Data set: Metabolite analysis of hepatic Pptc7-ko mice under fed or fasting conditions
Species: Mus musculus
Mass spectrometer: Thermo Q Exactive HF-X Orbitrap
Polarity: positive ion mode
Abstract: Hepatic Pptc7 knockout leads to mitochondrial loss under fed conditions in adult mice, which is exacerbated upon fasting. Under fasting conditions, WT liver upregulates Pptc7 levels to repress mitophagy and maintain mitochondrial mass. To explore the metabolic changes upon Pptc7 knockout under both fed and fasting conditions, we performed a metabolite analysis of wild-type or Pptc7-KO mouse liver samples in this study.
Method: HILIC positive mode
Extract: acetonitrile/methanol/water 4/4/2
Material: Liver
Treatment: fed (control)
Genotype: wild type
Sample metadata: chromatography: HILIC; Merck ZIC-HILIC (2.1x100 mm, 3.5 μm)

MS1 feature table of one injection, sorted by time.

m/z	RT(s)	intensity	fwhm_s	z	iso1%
231.0723	54	7.2e5	3	-	-
493.3609	54	5.5e5	4	-	-
929.6202	54	5.5e5	4	-	-
139.0948	54	5.1e5	6	-	-
249.1574	54	3.1e5	4	-	-
78.0342	54	2.9e5	15	-	-
722.5530	54	2.8e5	2	-	-
453.3686	54	2.8e5	15	-	-
97.0401	54	1.4e6	3	-	-
227.1756	54	5.1e5	5	-	-
243.1203	54	4.5e5	4	-	-
401.3372	54	4.2e5	5	-	-
188.0665	54	3.1e5	3	-	-
282.1467	54	2.4e5	3	-	-
314.1757	55	3.3e6	3	1	17
300.2015	55	2.2e6	3	1	15
292.1939	55	1.9e6	3	-	-
305.1569	55	1.8e6	3	1	11
283.1750	55	1.6e6	3	-	-
238.1647	55	3.6e5	3	-	-
365.1569	55	1.7e6	5	1	16
89.0715	55	4.9e5	3	-	-
489.3180	55	2.9e5	12	-	-
92.0580	56	2.2e6	2	-	-
83.0610	57	2.4e6	9	-	-
223.0897	57	1.7e6	4	1	11
335.1995	57	2.8e5	9	-	-
441.3324	57	2.6e5	4	-	-
407.1997	57	2.8e6	3	1	19
116.0709	57	1.4e6	5	-	-
121.0320	57	7.7e5	4	-	-
197.4491	57	5.2e5	3	-	-
199.3125	57	4.8e5	6	-	-
309.2170	57	4.4e5	3	-	-
196.7131	57	3.4e5	5	-	-
327.2013	57	3.3e5	5	-	-
288.1545	57	3.0e5	15	-	-
684.4176	57	2.6e5	5	-	-
199.5576	57	2.5e5	3	-	-
299.1488	58	1.5e6	3	-	-
